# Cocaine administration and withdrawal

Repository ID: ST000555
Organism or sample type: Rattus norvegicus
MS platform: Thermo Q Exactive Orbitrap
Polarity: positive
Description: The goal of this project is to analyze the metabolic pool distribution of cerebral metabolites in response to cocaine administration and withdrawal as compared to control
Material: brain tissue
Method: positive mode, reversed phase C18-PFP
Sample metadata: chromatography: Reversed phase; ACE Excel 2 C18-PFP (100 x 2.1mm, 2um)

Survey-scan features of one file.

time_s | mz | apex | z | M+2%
313 | 315.2 | 3.6e4 | - | -
313 | 282.3 | 3.1e4 | - | -
313 | 640.6 | 3.1e4 | - | -
313 | 289.1 | 9.4e4 | - | -
313 | 445.3 | 3.8e4 | - | -
313 | 477.4 | 3.3e4 | - | -
313 | 425.2 | 3.2e4 | - | -
313 | 210.2 | 2.9e4 | - | -
313 | 882.2 | 2.6e4 | - | -
314 | 301.2 | 1.0e5 | - | -
314 | 450.0 | 7.0e4 | - | -
314 | 329.3 | 6.6e4 | - | -
314 | 463.4 | 6.2e4 | - | -
314 | 392.3 | 4.3e4 | - | -
314 | 465.3 | 2.7e4 | - | -
314 | 420.0 | 7.5e4 | - | -
314 | 461.3 | 7.0e4 | 1 | -
314 | 422.2 | 4.9e4 | - | -
314 | 295.9 | 4.5e4 | - | -
314 | 429.4 | 4.0e4 | - | -
314 | 479.1 | 4.0e4 | - | -
314 | 612.7 | 3.3e4 | - | -
314 | 406.4 | 3.0e4 | - | -
314 | 476.1 | 2.9e4 | - | -
314 | 430.4 | 2.7e4 | - | -
315 | 339.3 | 9.0e4 | - | -
315 | 338.0 | 6.0e4 | - | -
315 | 278.4 | 5.5e4 | - | -
315 | 578.4 | 3.5e4 | - | -
315 | 645.5 | 2.7e4 | - | -
315 | 293.9 | 2.7e4 | - | -
316 | 689.1 | 3.1e4 | - | -
316 | 256.6 | 5.0e4 | - | -
316 | 538.2 | 3.9e4 | - | -
316 | 271.3 | 3.6e4 | - | -
316 | 249.2 | 3.0e4 | - | -
316 | 167.1 | 8.0e4 | - | -
316 | 399.1 | 3.9e4 | - | -
316 | 421.2 | 3.1e4 | - | -
316 | 606.6 | 2.9e4 | - | -
316 | 558.5 | 2.7e4 | - | -
317 | 101.2 | 1.1e5 | - | -
317 | 104.3 | 6.0e4 | - | -
317 | 227.2 | 3.7e4 | - | -
317 | 274.2 | 3.6e4 | - | -
317 | 171.2 | 3.4e4 | - | -
317 | 620.7 | 3.2e4 | - | -
317 | 399.4 | 3.0e4 | - | -
317 | 358.2 | 2.9e4 | - | -
317 | 387.2 | 2.7e4 | - | -
317 | 340.2 | 4.2e4 | - | -
317 | 345.2 | 3.8e4 | - | -
317 | 234.1 | 3.7e4 | - | -
317 | 619.6 | 3.5e4 | - | -
317 | 204.2 | 3.1e4 | - | -
317 | 396.2 | 2.9e4 | - | -
317 | 307.4 | 2.6e4 | - | -
318 | 401.4 | 4.5e4 | 1 | -
318 | 160.3 | 4.3e4 | - | -
318 | 692.2 | 4.3e4 | - | -
318 | 352.3 | 3.1e4 | - | -
319 | 273.1 | 4.6e4 | - | -
319 | 635.3 | 3.7e4 | - | -
319 | 265.1 | 3.0e4 | - | -
319 | 264.2 | 3.0e4 | - | -
319 | 516.4 | 3.0e4 | - | -
319 | 402.2 | 3.0e4 | - | -
319 | 509.3 | 2.8e4 | - | -
319 | 639.2 | 2.6e4 | - | -
319 | 847.5 | 6.6e4 | 1 | -
319 | 313.2 | 4.8e4 | - | -
319 | 252.2 | 3.1e4 | - | -
319 | 308.2 | 2.8e4 | - | -
319 | 243.1 | 2.6e4 | - | -
319 | 550.8 | 9.1e4 | 1 | -
320 | 304.1 | 7.3e4 | - | -
320 | 295.2 | 5.9e4 | - | -
320 | 309.3 | 4.4e4 | - | -
320 | 312.2 | 4.3e4 | - | -
320 | 445.3 | 4.1e4 | - | -
320 | 405.5 | 3.3e4 | - | -
320 | 662.4 | 3.0e4 | - | -
320 | 287.2 | 3.0e4 | - | -
320 | 667.1 | 2.9e4 | - | -
320 | 489.2 | 2.9e4 | - | -
320 | 357.3 | 2.7e4 | - | -
320 | 316.1 | 2.6e4 | - | -
320 | 444.3 | 4.5e4 | - | -
320 | 305.2 | 3.4e4 | - | -
320 | 400.3 | 2.9e4 | - | -
320 | 465.2 | 2.8e4 | - | -
320 | 576.3 | 2.7e4 | - | -
321 | 537.3 | 4.7e4 | - | -
321 | 493.2 | 9.7e4 | - | -
321 | 255.0 | 8.5e4 | - | -
321 | 491.5 | 5.5e4 | - | -
321 | 542.4 | 4.9e4 | - | -
321 | 517.4 | 4.4e4 | - | -
321 | 550.2 | 3.8e4 | - | -
321 | 314.7 | 3.5e4 | - | -
321 | 513.4 | 3.0e4 | - | -
322 | 244.1 | 1.0e5 | - | -
322 | 534.0 | 9.8e4 | - | -
322 | 245.2 | 8.5e4 | - | -
322 | 497.3 | 6.2e4 | - | -
322 | 246.1 | 6.0e4 | - | -
322 | 564.1 | 5.7e4 | - | -
322 | 228.3 | 5.4e4 | - | -
322 | 464.3 | 5.1e4 | - | -
322 | 439.5 | 4.4e4 | 1 | -
322 | 549.3 | 3.8e4 | - | -
322 | 459.9 | 3.8e4 | - | -
322 | 565.3 | 3.6e4 | - | -
322 | 471.3 | 3.5e4 | - | -
322 | 470.4 | 3.2e4 | - | -
322 | 567.2 | 3.0e4 | - | -
322 | 673.7 | 2.9e4 | - | -
322 | 548.4 | 2.8e4 | - | -
322 | 253.2 | 2.8e4 | - | -
322 | 535.2 | 1.1e5 | - | -
322 | 254.1 | 1.0e5 | - | -
322 | 237.1 | 1.0e5 | 1 | -
322 | 533.5 | 9.3e4 | 1 | -
322 | 236.3 | 9.3e4 | - | -
322 | 501.3 | 4.6e4 | - | -
322 | 461.4 | 4.4e4 | - | -
322 | 579.5 | 2.7e4 | - | -
322 | 506.0 | 2.8e4 | - | -
323 | 300.2 | 3.7e4 | - | -
323 | 295.3 | 3.4e4 | - | -
324 | 167.1 | 9.3e4 | - | -
324 | 318.1 | 8.2e4 | 1 | -
324 | 378.3 | 7.3e4 | - | -
324 | 104.3 | 6.1e4 | - | -
324 | 368.2 | 5.9e4 | - | -
324 | 301.1 | 4.7e4 | - | -
324 | 187.1 | 4.6e4 | - | -
324 | 302.1 | 4.6e4 | - | -
324 | 661.4 | 4.6e4 | - | -
324 | 316.1 | 4.4e4 | - | -
324 | 373.3 | 3.8e4 | - | -
324 | 525.3 | 3.7e4 | 1 | -
324 | 663.4 | 3.5e4 | - | -
324 | 680.0 | 3.5e4 | - | -
324 | 568.7 | 3.2e4 | - | -
324 | 881.6 | 2.9e4 | - | -
324 | 387.3 | 2.8e4 | - | -
324 | 692.1 | 5.2e4 | - | -
324 | 379.4 | 3.9e4 | - | -
324 | 304.1 | 3.1e4 | - | -
324 | 425.8 | 2.7e4 | - | -
324 | 474.2 | 2.6e4 | - | -
325 | 591.5 | 3.2e4 | - | -
325 | 380.3 | 2.7e4 | - | -
325 | 323.3 | 2.6e4 | - | -
325 | 679.7 | 6.0e4 | - | -
325 | 283.3 | 5.0e4 | - | -
325 | 722.5 | 4.3e4 | 1 | 28
325 | 630.3 | 3.3e4 | - | -
325 | 204.1 | 2.7e4 | - | -
325 | 674.5 | 2.7e4 | - | -
325 | 515.8 | 2.7e4 | - | -
325 | 634.3 | 8.6e4 | 1 | -
325 | 591.3 | 5.9e4 | - | -
325 | 544.4 | 5.4e4 | - | -
325 | 678.4 | 5.3e4 | - | -
325 | 459.4 | 4.9e4 | 1 | -
325 | 415.4 | 4.6e4 | - | -
325 | 586.4 | 3.7e4 | - | -
325 | 498.4 | 3.5e4 | - | -
325 | 683.6 | 3.4e4 | - | -
325 | 766.4 | 3.2e4 | - | -
325 | 538.4 | 3.1e4 | - | -
325 | 499.4 | 3.0e4 | - | -
325 | 684.6 | 2.8e4 | - | -
325 | 322.3 | 2.7e4 | - | -
325 | 597.6 | 2.7e4 | - | -
326 | 502.3 | 8.1e4 | 1 | -
326 | 590.4 | 6.9e4 | - | -
326 | 546.4 | 6.7e4 | - | -
326 | 371.3 | 5.8e4 | - | -
326 | 463.5 | 5.6e4 | - | -
326 | 551.5 | 4.5e4 | - | -
326 | 547.4 | 4.1e4 | - | -
326 | 414.3 | 3.8e4 | - | -
326 | 667.3 | 3.7e4 | - | -
326 | 327.3 | 3.4e4 | - | -
326 | 454.3 | 3.3e4 | - | -
326 | 552.4 | 3.2e4 | - | -
326 | 771.4 | 2.9e4 | - | -
326 | 761.7 | 2.8e4 | - | -
326 | 458.4 | 7.3e4 | - | -
326 | 595.5 | 4.9e4 | - | -
326 | 419.4 | 4.0e4 | - | -
326 | 873.5 | 3.1e4 | - | -
326 | 278.2 | 3.0e4 | - | -
326 | 574.5 | 3.0e4 | - | -
326 | 760.7 | 2.9e4 | - | -
327 | 399.4 | 7.9e4 | 1 | -
327 | 478.3 | 7.0e4 | - | -
